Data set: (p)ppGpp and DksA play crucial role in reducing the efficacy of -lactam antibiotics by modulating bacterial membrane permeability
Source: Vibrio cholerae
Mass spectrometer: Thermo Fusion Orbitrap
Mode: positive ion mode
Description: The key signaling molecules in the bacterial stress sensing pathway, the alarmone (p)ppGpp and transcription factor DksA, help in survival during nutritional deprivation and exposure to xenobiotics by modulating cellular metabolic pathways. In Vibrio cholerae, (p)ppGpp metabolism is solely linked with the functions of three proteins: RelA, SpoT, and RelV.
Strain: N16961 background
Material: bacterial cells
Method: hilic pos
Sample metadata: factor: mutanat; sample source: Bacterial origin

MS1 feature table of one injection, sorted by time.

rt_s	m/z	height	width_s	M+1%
1289	468.3897	4.5e3	12	-
1291	178.1227	3.2e4	64	-
1291	101.1075	7.6e3	94	-
1291	629.4896	6.7e3	144	-
1293	994.0992	5.2e3	28	-
1293	248.1857	5.2e3	44	-
1295	583.5102	6.0e3	41	-
1295	946.2484	5.5e3	11	-
1295	436.6337	4.9e3	37	-
1295	190.8231	4.7e3	39	-
1296	606.4653	6.9e3	144	-
1296	403.6970	5.5e3	11	-
1296	717.3986	5.4e3	48	-
1296	112.0758	4.5e3	60	-
1298	721.3931	5.8e3	106	-
1298	705.4194	5.1e3	21	-
1298	274.2458	4.4e3	12	-
1298	737.3673	4.4e3	21	-
1300	510.5667	5.8e3	44	-
1300	915.3373	4.7e3	23	-
1300	522.6199	4.3e3	11	-
1302	364.3423	4.4e3	39	-
1303	143.1180	6.3e4	115	-
1303	708.3509	6.9e3	69	-
1303	124.0870	5.7e3	25	-
1303	99.1170	5.5e3	30	-
1303	588.4942	4.6e3	30	-
1303	550.6287	4.5e3	12	-
1305	382.6700	6.7e3	76	-
1307	978.1248	5.5e3	9	-
1307	766.3095	5.4e3	119	-
1307	316.9203	5.2e3	16	-
1307	89.0599	4.8e3	51	-
1307	297.2173	4.6e3	28	-
1309	257.2476	6.7e3	46	-
1309	570.4577	6.7e3	62	-
1309	131.1180	5.9e3	53	-
1309	137.1074	4.8e3	35	-
1311	567.5365	6.7e3	62	-
1311	388.7314	5.6e3	16	-
1311	240.8662	5.5e3	48	-
1311	477.6296	5.4e3	43	-
1311	81.0449	5.2e3	30	-
1312	184.1445	3.6e4	128	-
1312	178.1339	1.2e4	21	-
1312	310.3105	4.6e3	14	-
1312	947.2851	4.5e3	14	-
1314	433.2417	6.1e3	62	-
1314	262.1802	5.0e3	18	-
1316	659.4401	5.6e3	124	-
1316	750.3357	4.9e3	25	-
1316	191.1040	4.8e3	41	-
1316	329.1726	4.7e3	64	-
1316	525.2809	4.6e3	19	-
1316	144.1384	4.6e3	19	-
1318	144.1213	5.8e3	30	-
1319	153.1275	6.6e3	46	-
1319	194.1539	4.5e3	14	-
1321	72.0809	5.2e3	30	-
1323	235.1904	4.5e3	19	-
1323	682.4871	4.3e3	46	-
1325	351.3300	5.6e3	21	-
1326	461.0569	5.0e3	19	-
1328	434.3128	1.7e4	14	-
1328	128.1435	1.5e4	27	-
1328	936.2666	6.7e3	21	-
1328	390.7289	5.5e3	55	-
1328	557.5541	5.2e3	57	-
1332	818.6749	5.8e3	9	-
1332	586.4967	5.1e3	27	-
1332	230.8101	5.1e3	85	-
1332	909.3447	5.0e3	39	-
1332	99.1169	4.8e3	43	-
1332	780.8108	4.4e3	16	-
1334	819.3624	4.7e3	18	-
1335	306.2721	5.9e3	41	-
1335	502.2649	4.5e3	34	-
1335	384.6964	4.4e3	21	-
1337	438.6311	6.0e3	69	-
1337	907.4235	5.7e3	11	-
1337	902.3930	5.3e3	14	-
1337	451.1731	4.5e3	21	-
1339	226.1590	5.5e3	25	-
1339	528.4109	5.2e3	27	-
1339	764.3493	4.3e3	25	-
1341	436.6339	4.5e3	18	-
1342	567.5364	5.8e3	27	-
1342	894.4075	4.6e3	32	-
1342	957.1954	4.5e3	14	-
1342	627.4920	4.5e3	20	-
1344	257.2475	5.2e3	14	-
1344	228.8180	5.1e3	14	-
1344	81.0449	4.9e3	34	-
1344	631.4869	4.5e3	16	-
1344	133.0860	4.3e3	9	-
1346	72.0809	4.5e3	9	-
1348	433.2416	5.7e3	20	-
1348	663.4357	5.2e3	20	-
1348	792.7903	5.1e3	25	-
1350	721.3929	5.3e3	18	-
1350	144.1383	4.8e3	34	-
1350	886.4936	4.6e3	28	-
1350	941.2936	4.5e3	21	-
1350	361.9815	4.4e3	18	-
1351	416.2146	5.6e3	25	-
1351	263.2493	4.7e3	9	-
1353	974.1305	6.1e3	76	-
1353	347.3159	5.5e3	20	-
1353	132.1020	4.7e3	74	-
1353	818.6747	4.3e3	14	-
1355	946.2483	5.2e3	46	-
1357	912.3787	6.0e3	57	-
1369	274.2459	4.6e3	16	-
